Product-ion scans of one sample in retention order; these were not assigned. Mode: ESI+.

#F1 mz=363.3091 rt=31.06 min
217.0522(1.000), 261.0410(0.914), 235.0634(0.281), 160.9879(0.232), 204.9773(0.125), 144.9937(0.115), 56.9685(0.087), 279.0612(0.073), 307.0515(0.070), 111.0094(0.067), 131.0378(0.055), 221.9787(0.047), 113.0258(0.047), 71.9557(0.041)

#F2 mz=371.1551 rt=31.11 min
266.9986(1.000), 250.9666(0.477), 355.0705(0.357), 73.0490(0.310), 281.0488(0.152), 248.9846(0.140), 265.0258(0.102), 129.0523(0.085), 178.9641(0.084), 265.0127(0.080), 133.0117(0.079), 205.0154(0.065), 268.9806(0.060), 266.1480(0.057)

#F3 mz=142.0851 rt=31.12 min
56.9464(1.000), 55.9355(0.454), 100.9339(0.191), 97.9672(0.188), 72.9403(0.146), 55.9428(0.128), 55.0585(0.085), 67.9378(0.063), 59.9344(0.059), 56.9696(0.057)

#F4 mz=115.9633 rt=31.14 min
70.0668(1.000), 74.9399(0.752), 55.9361(0.492), 57.9370(0.324), 57.0703(0.161), 71.9294(0.099), 55.0558(0.057)

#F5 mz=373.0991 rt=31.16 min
268.9949(1.000), 252.9649(0.781), 357.0557(0.499), 224.9391(0.378), 250.9631(0.285), 73.0468(0.255), 267.0116(0.235), 250.9921(0.228), 283.0509(0.202), 357.0872(0.181), 251.9661(0.133), 267.9957(0.118), 249.9904(0.114), 75.0431(0.104), 269.0154(0.079), 266.9905(0.078), 133.0161(0.055), 73.0504(0.041)

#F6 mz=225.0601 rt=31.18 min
209.0322(1.000), 192.9987(0.854), 177.9740(0.241), 117.0010(0.228), 164.9620(0.193), 209.0190(0.130), 167.0704(0.117), 166.9847(0.117), 162.9544(0.077)

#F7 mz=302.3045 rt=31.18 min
302.3032(1.000), 217.0552(0.317), 88.0753(0.110), 284.2876(0.099), 120.0771(0.086), 113.0252(0.083), 204.9481(0.028)

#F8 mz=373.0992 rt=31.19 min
268.9987(1.000), 267.9936(0.613), 250.9755(0.390), 357.0668(0.298), 73.0507(0.227), 252.9574(0.172), 224.9291(0.148), 283.0424(0.099), 267.0031(0.097), 254.9458(0.094), 283.0579(0.066), 74.0475(0.051), 266.9874(0.048), 252.9645(0.047)

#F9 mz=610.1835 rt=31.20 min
355.0714(1.000), 610.1924(0.444), 400.9832(0.354), 266.9923(0.344), 281.0521(0.302), 221.0828(0.300), 415.0341(0.246), 326.9576(0.195), 384.9545(0.135), 267.0070(0.112), 248.9789(0.109), 73.0467(0.103), 339.0322(0.063), 281.0346(0.058), 147.0610(0.057), 149.0434(0.042)

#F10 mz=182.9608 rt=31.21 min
56.9455(1.000), 115.0537(0.910), 97.9678(0.892), 105.0344(0.869), 98.9838(0.843), 96.9394(0.835), 84.9370(0.391), 80.9745(0.382), 77.0420(0.372), 55.9364(0.357), 55.9404(0.238), 65.0426(0.171), 51.0295(0.151), 77.0368(0.093)

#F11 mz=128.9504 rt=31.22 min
55.9371(1.000), 71.9308(0.251), 84.0801(0.173), 72.9373(0.069)

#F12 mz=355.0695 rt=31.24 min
254.8728(1.000), 266.9930(0.469), 242.1067(0.406), 250.9593(0.331), 219.0242(0.155), 200.8462(0.148), 165.0780(0.134), 73.0545(0.089), 166.0813(0.067), 91.0528(0.050)

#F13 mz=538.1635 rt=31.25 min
328.9613(1.000), 417.0357(0.738), 505.0852(0.513), 283.0444(0.448), 282.0469(0.383), 147.0627(0.277), 521.1456(0.260), 521.1682(0.260), 283.0693(0.256), 281.0427(0.255), 73.0502(0.211), 282.0345(0.192), 149.0653(0.186), 281.0594(0.159), 149.0538(0.046)

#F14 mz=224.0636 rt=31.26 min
192.0015(1.000), 208.0321(0.917), 165.9830(0.213), 207.0311(0.113), 137.9588(0.111), 163.9593(0.101), 162.9615(0.081), 137.9692(0.056), 133.0089(0.055), 55.9411(0.047), 190.9939(0.044), 164.0714(0.040)

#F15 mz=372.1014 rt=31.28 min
267.9980(1.000), 251.9683(0.327), 267.0005(0.283), 356.0690(0.277), 249.9918(0.243), 73.0502(0.227), 74.0510(0.167), 250.9608(0.148), 356.0866(0.126), 282.0456(0.101), 251.9501(0.085), 208.0458(0.077), 130.0575(0.076), 266.0288(0.065), 248.9880(0.063), 193.9769(0.056)

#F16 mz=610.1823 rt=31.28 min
355.0677(1.000), 610.1862(0.664), 266.9974(0.349), 281.0516(0.291), 221.0804(0.197), 400.9841(0.192), 147.0647(0.131), 489.0553(0.117), 577.1144(0.097), 73.0471(0.091), 326.9625(0.068), 265.0135(0.057), 489.0786(0.045), 207.0353(0.044), 415.0338(0.041)

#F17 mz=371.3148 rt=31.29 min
266.9997(1.000), 250.9666(0.437), 73.0480(0.359), 355.0734(0.256), 248.9867(0.207), 281.0516(0.202), 265.0193(0.166), 178.9615(0.130), 222.9362(0.109), 355.0594(0.103), 206.9940(0.098), 129.0535(0.080), 101.0623(0.066), 147.0645(0.057), 133.0146(0.054), 205.0211(0.049), 191.0037(0.043), 55.0560(0.043)

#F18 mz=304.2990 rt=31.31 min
304.2947(1.000), 91.0541(0.695), 212.2406(0.384), 172.8584(0.268), 190.8710(0.132), 65.0375(0.058), 58.0677(0.036)

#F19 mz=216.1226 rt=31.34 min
198.1101(1.000), 126.0978(0.532), 198.1222(0.450), 71.0527(0.327), 74.9367(0.224)

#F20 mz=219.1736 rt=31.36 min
219.1717(1.000), 201.1340(0.375), 203.1528(0.210), 133.1042(0.204), 131.0882(0.202), 163.1056(0.175), 91.0535(0.131), 105.0711(0.121), 57.0736(0.096), 189.1232(0.081), 103.0580(0.060), 56.9684(0.059), 203.1367(0.056), 161.1362(0.050), 79.0565(0.026)

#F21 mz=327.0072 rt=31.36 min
98.9851(1.000), 152.0589(0.274), 215.0220(0.244), 168.0556(0.234), 251.0391(0.220), 227.0783(0.126), 171.0848(0.109), 153.0630(0.103), 251.0536(0.066), 80.9719(0.050), 77.0347(0.049), 226.0672(0.042), 215.0117(0.041)

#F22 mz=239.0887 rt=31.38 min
156.8895(1.000), 239.0915(0.534), 119.0870(0.141), 133.0649(0.100)

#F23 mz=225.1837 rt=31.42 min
209.0319(1.000), 192.9996(0.897), 191.0094(0.220), 192.0132(0.126), 166.9817(0.118), 77.0395(0.100)

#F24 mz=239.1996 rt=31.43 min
156.8868(1.000), 56.9658(0.517), 212.0677(0.332), 156.8946(0.190), 139.8815(0.180), 55.0552(0.056)

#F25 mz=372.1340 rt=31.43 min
267.9955(1.000), 267.0004(0.553), 250.9695(0.523), 73.0465(0.417), 251.9686(0.409), 356.0793(0.365), 282.0526(0.189), 249.9886(0.178), 133.0182(0.167), 248.9830(0.153), 179.9760(0.151), 74.0454(0.132), 356.0514(0.122), 178.9643(0.108), 266.0343(0.105), 355.0724(0.091), 148.0612(0.078), 356.0991(0.076), 192.0025(0.067), 101.0599(0.065), 174.9855(0.064)

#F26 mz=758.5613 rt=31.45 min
758.5600(1.000), 741.5441(0.210), 503.0804(0.141), 281.0498(0.120), 429.0862(0.090), 157.1173(0.053), 341.0247(0.052), 57.0391(0.042), 355.0869(0.026), 115.0786(0.023), 215.1647(0.021), 99.0793(0.014)

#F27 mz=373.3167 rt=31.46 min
268.9978(1.000), 357.0602(0.558), 252.9616(0.472), 73.0489(0.429), 267.0005(0.404), 267.9930(0.370), 251.9679(0.162), 287.0190(0.151), 268.9763(0.150), 75.0453(0.141), 149.0508(0.140), 270.9749(0.130), 224.9271(0.118), 74.0494(0.112), 283.0514(0.109), 250.9928(0.081), 209.0014(0.074), 207.0297(0.073), 341.0324(0.070), 198.9576(0.054), 192.9816(0.053), 283.0367(0.043), 265.0157(0.041)

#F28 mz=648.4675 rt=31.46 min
648.4661(1.000), 631.4492(0.664), 147.1034(0.500), 121.0670(0.156), 101.0571(0.150), 73.0645(0.131), 349.2714(0.124), 411.3052(0.104), 361.2744(0.098), 631.4198(0.083), 485.3371(0.073), 165.0933(0.066), 327.1744(0.060), 271.1458(0.055), 261.2317(0.054), 187.1459(0.045), 271.1587(0.042), 131.1057(0.038)

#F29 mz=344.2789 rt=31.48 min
327.0798(1.000), 215.0223(0.464), 101.0266(0.359), 152.0537(0.330), 177.1240(0.178), 93.0704(0.133)

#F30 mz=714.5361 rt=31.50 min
714.5416(1.000), 157.1199(0.168), 697.4963(0.095), 215.1691(0.070), 101.0934(0.036), 57.0367(0.018)

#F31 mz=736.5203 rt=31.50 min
736.5273(1.000), 719.5065(0.414), 147.0996(0.130), 499.3506(0.086), 315.1868(0.046)

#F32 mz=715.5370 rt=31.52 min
715.5396(1.000), 157.1228(0.189), 698.5424(0.141), 100.0842(0.080), 215.1588(0.078), 99.0878(0.053)

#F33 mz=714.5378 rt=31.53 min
714.5328(1.000), 157.1240(0.238), 697.5126(0.129), 215.1694(0.078), 57.0365(0.050), 99.0819(0.046), 215.1542(0.045), 175.1330(0.043), 233.1742(0.034), 331.2371(0.033), 115.0800(0.026), 697.4806(0.022), 697.4948(0.022), 59.0522(0.013), 273.1999(0.010)

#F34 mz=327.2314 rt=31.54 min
98.9838(1.000), 327.2342(0.944), 152.0591(0.407), 215.0300(0.278), 168.0538(0.225), 156.8856(0.198), 184.8572(0.172), 80.9757(0.171), 77.0409(0.139), 228.0961(0.119), 153.0681(0.117), 57.0766(0.072), 251.0488(0.050)

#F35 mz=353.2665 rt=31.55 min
353.2578(1.000), 353.2802(0.583), 353.1042(0.167), 353.1254(0.056), 353.2050(0.056)

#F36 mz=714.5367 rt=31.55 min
714.5350(1.000), 157.1242(0.121), 389.2788(0.090), 233.1811(0.078), 57.0380(0.047), 215.1646(0.033), 175.1301(0.030), 697.4872(0.030), 157.1111(0.029), 117.0871(0.012), 99.0842(0.011)

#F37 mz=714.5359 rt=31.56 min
157.1249(1.000), 697.5225(0.689), 215.1664(0.352), 697.4871(0.345), 273.2076(0.302), 57.0344(0.271), 233.1744(0.080), 349.2570(0.049), 99.0860(0.040)

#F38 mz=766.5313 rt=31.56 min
766.5255(1.000), 749.5195(0.255), 291.2370(0.094), 133.0880(0.059), 749.5492(0.048), 177.1118(0.039), 247.1991(0.037), 89.0615(0.034), 749.4803(0.032), 291.2234(0.030), 209.1225(0.013)

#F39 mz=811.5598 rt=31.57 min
811.5714(1.000), 794.5282(0.330), 794.5598(0.190), 85.0977(0.046), 336.2669(0.030), 336.2488(0.030)

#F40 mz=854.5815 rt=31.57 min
854.5758(1.000), 837.5197(0.059), 317.2446(0.036), 133.0894(0.023)

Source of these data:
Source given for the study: vinegar
Instrument: Agilent 5977B,  TripleTOF5600
Material: commercial vinegar
Title: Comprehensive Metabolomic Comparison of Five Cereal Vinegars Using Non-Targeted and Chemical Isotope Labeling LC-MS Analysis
